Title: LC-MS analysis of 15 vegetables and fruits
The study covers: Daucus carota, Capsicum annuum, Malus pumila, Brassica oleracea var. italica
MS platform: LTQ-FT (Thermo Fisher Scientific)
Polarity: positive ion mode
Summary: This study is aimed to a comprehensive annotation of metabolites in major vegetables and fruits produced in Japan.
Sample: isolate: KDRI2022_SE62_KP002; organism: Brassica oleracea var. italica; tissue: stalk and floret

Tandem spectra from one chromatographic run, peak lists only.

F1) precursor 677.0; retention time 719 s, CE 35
mass = [541.1, 579.1, 658.5, 612.9, 397.2, 456.0, 419.3, 569.6, 258.1, 660.6, 414.1, 616.3, 505.1, 501.3, 586.1, 328.9, 543.0, 209.2, 659.3, 429.7, 568.1];
rel = [999, 784, 309, 279, 256, 230, 225, 204, 189, 169, 148, 112, 103, 101, 90, 71, 71, 67, 49, 39, 35];

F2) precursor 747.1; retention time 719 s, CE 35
mass = [544.6, 596.2, 518.3, 591.9, 649.0, 728.3, 503.6, 561.2, 314.2, 318.4, 647.1, 601.3, 545.3, 536.9, 625.3, 238.2, 594.8];
rel = [999, 893, 789, 636, 585, 398, 363, 333, 315, 298, 266, 220, 200, 185, 168, 135, 119];

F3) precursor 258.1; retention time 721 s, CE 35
mass = [103.9];
rel = [999];

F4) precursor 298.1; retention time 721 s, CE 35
mass = [135.9, 104.0, 238.9, 162.9, 146.8, 96.8, 279.7, 105.0, 144.8, 266.0, 238.1, 227.0, 208.0, 261.9, 129.8, 225.8];
rel = [999, 625, 610, 120, 62, 62, 61, 57, 54, 45, 44, 41, 36, 29, 29, 23];

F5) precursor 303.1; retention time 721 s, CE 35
mass = [151.9, 87.9];
rel = [999, 36];

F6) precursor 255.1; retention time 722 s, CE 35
mass = [103.9, 237.0, 86.9, 130.1, 220.2, 85.9, 224.9, 126.0, 190.0];
rel = [999, 100, 99, 31, 30, 28, 25, 23, 21];

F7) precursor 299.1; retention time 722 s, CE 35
mass = [281.0, 147.9, 152.0, 234.9, 135.9, 239.6, 209.1, 191.8, 282.3, 257.1, 171.3, 176.8, 146.0, 253.2, 110.0, 235.8, 124.9, 136.8];
rel = [999, 830, 310, 189, 128, 85, 73, 66, 55, 52, 47, 47, 33, 33, 28, 28, 23, 23];

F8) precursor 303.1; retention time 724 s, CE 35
mass = [151.9, 87.9];
rel = [999, 40];

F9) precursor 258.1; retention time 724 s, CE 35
mass = [103.9];
rel = [999];

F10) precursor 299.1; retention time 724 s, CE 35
mass = [148.0, 152.0, 281.0, 234.9, 137.0, 271.0, 135.9, 195.3, 282.4, 169.9, 101.9, 129.9, 190.1, 191.0, 238.7, 153.9, 214.2, 251.3, 105.2, 177.9, 192.2, 211.9];
rel = [999, 564, 320, 179, 92, 82, 71, 62, 61, 52, 50, 48, 47, 46, 37, 34, 33, 30, 30, 30, 28, 20];

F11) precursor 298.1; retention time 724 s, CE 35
mass = [103.9, 136.0, 239.2, 147.0, 279.9, 281.0, 130.0];
rel = [999, 659, 573, 572, 543, 295, 67];

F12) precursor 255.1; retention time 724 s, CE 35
mass = [238.0, 213.2, 237.0, 219.2, 189.1, 227.1, 207.1, 221.0, 114.0, 109.1, 208.2];
rel = [999, 681, 629, 526, 275, 214, 166, 155, 145, 102, 82];

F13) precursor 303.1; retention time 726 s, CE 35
mass = [151.9, 87.9];
rel = [999, 38];

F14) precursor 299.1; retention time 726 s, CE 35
mass = [147.9, 281.1, 289.9, 282.0, 256.3, 149.0, 152.0, 199.1, 257.2, 209.0, 263.4, 235.1, 230.0, 136.1, 146.0, 121.0];
rel = [999, 293, 201, 111, 110, 101, 97, 67, 51, 47, 46, 34, 33, 32, 30, 26];

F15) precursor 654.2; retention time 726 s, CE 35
mass = [298.0, 636.0, 490.1, 234.1, 215.9, 467.0, 426.0, 308.9, 572.0, 484.8, 507.8, 554.0, 589.4, 466.4, 198.0, 636.8, 314.1, 503.0, 502.2, 600.0, 407.9, 290.8];
rel = [999, 921, 273, 237, 200, 196, 195, 180, 152, 114, 105, 72, 51, 43, 40, 33, 32, 30, 29, 28, 28, 27];

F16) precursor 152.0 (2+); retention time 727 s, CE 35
mass = [87.8];
rel = [999];

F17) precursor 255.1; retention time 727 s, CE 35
mass = [103.9, 225.0, 238.1, 237.0, 189.1, 208.1, 219.1, 152.0, 163.1, 208.9, 130.3, 173.1, 87.0, 210.8, 228.2, 227.3, 199.1, 167.8, 190.2, 166.0];
rel = [999, 335, 305, 155, 130, 114, 78, 65, 57, 46, 45, 40, 38, 35, 25, 25, 25, 24, 24, 22];

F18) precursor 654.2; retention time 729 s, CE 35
mass = [636.0, 298.0, 572.0, 508.0, 490.1, 216.0, 466.9, 234.1, 426.2, 308.9, 484.8, 554.0, 617.9, 198.0, 303.0, 320.9, 279.9, 502.4, 635.3, 448.8, 430.7, 489.2, 314.1, 273.0];
rel = [999, 918, 273, 239, 224, 202, 200, 169, 151, 145, 103, 93, 83, 71, 53, 51, 47, 43, 39, 37, 27, 23, 23, 22];

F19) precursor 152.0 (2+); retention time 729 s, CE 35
mass = [87.8];
rel = [999];

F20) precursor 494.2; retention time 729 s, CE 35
mass = [151.9, 476.1, 342.8, 325.0, 306.9, 298.4, 243.3, 270.4];
rel = [999, 86, 38, 28, 26, 25, 24, 22];

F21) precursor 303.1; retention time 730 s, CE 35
mass = [175.0, 153.8, 151.9, 286.1, 287.1, 268.1, 176.1, 288.2, 269.2, 200.1, 158.0, 241.0, 246.2, 87.8, 270.2, 130.0, 157.0];
rel = [999, 791, 684, 652, 432, 168, 153, 103, 88, 74, 61, 59, 57, 35, 34, 28, 23];

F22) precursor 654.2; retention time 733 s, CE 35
mass = [635.9, 298.1, 490.0, 308.8, 571.9, 216.0, 426.1, 234.1, 507.9, 485.0, 466.9, 279.9, 553.9, 198.1, 618.1, 502.8, 448.6];
rel = [999, 666, 189, 152, 151, 149, 145, 118, 118, 110, 106, 72, 54, 35, 34, 28, 26];

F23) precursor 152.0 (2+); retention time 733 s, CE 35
mass = [87.8];
rel = [999];

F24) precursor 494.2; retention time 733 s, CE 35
mass = [151.9, 476.1, 475.5, 324.7];
rel = [999, 123, 34, 21];

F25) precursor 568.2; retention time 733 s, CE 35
mass = [254.9, 416.8, 324.9, 162.9];
rel = [999, 381, 40, 29];

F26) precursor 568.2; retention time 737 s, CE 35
mass = [254.9, 416.9, 416.2, 324.7];
rel = [999, 336, 70, 31];

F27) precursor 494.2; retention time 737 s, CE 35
mass = [151.8, 475.9, 296.3, 343.0, 270.5];
rel = [999, 261, 36, 27, 21];

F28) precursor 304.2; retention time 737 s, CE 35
mass = [175.0, 286.1, 268.1, 153.0, 151.8, 287.1, 157.0, 158.1];
rel = [999, 706, 242, 28, 27, 26, 23, 21];

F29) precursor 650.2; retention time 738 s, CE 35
mass = [632.2, 631.2, 466.9, 293.9, 499.1, 309.0, 337.0, 630.0, 448.9, 521.4, 446.9, 455.4, 552.3, 308.4, 514.4, 538.1, 486.7, 513.3, 234.4, 632.9, 551.5, 484.7, 614.5, 342.9, 216.1, 216.8, 569.3, 420.1, 292.1, 537.2, 619.7, 276.7, 589.7, 470.0, 440.1, 370.4];
rel = [999, 614, 487, 486, 486, 405, 344, 329, 290, 271, 256, 230, 222, 207, 202, 201, 199, 192, 180, 169, 163, 156, 147, 134, 119, 113, 102, 99, 95, 89, 89, 88, 88, 81, 80, 77];

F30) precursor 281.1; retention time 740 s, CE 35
mass = [217.0, 263.0, 151.9];
rel = [999, 92, 52];

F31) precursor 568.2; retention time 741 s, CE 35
mass = [254.9, 417.0, 324.8, 416.3, 162.9];
rel = [999, 262, 57, 55, 20];

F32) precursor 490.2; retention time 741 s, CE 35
mass = [147.9, 379.1, 361.1, 472.1, 378.1, 360.1];
rel = [999, 68, 55, 45, 45, 39];

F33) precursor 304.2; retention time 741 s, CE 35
mass = [175.0, 286.1, 268.1, 287.2, 158.0];
rel = [999, 662, 230, 33, 30];

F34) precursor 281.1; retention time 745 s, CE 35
mass = [217.0, 263.0, 152.0];
rel = [999, 70, 53];

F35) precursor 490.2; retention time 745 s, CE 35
mass = [147.9, 472.0, 310.0, 361.1, 378.1, 379.1, 360.1];
rel = [999, 41, 30, 26, 26, 22, 20];

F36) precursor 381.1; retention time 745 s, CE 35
mass = [219.0, 363.0, 290.6, 200.9, 318.0, 362.4, 234.9, 345.1, 289.0];
rel = [999, 370, 158, 130, 78, 66, 36, 32, 28];

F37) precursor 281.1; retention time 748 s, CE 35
mass = [217.0, 263.0, 152.0];
rel = [999, 65, 45];

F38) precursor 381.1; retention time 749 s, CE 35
mass = [219.0, 363.2, 201.0, 291.0, 290.3, 344.3, 345.6, 316.8, 243.9, 361.8, 371.9, 320.1, 275.1, 337.2, 225.1, 203.1, 319.2, 332.9, 246.0, 270.8, 327.1, 128.8, 350.1];
rel = [999, 359, 191, 150, 119, 112, 108, 69, 64, 62, 52, 49, 47, 43, 40, 37, 36, 35, 28, 27, 25, 23, 23];

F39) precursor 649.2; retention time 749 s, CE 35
mass = [324.9, 307.0, 513.3, 576.7, 520.1, 631.0, 551.1, 619.3, 453.2, 441.4, 475.6, 396.7, 253.0, 471.0, 487.0, 367.4, 588.5, 451.1, 289.1, 528.6, 402.5, 529.4, 306.1, 597.2, 420.9, 632.1, 241.2];
rel = [999, 996, 597, 495, 483, 471, 345, 251, 214, 209, 208, 192, 171, 146, 141, 118, 104, 84, 84, 83, 78, 76, 69, 54, 46, 46, 45];

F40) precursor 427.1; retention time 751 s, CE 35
mass = [298.0, 409.2];
rel = [999, 24];
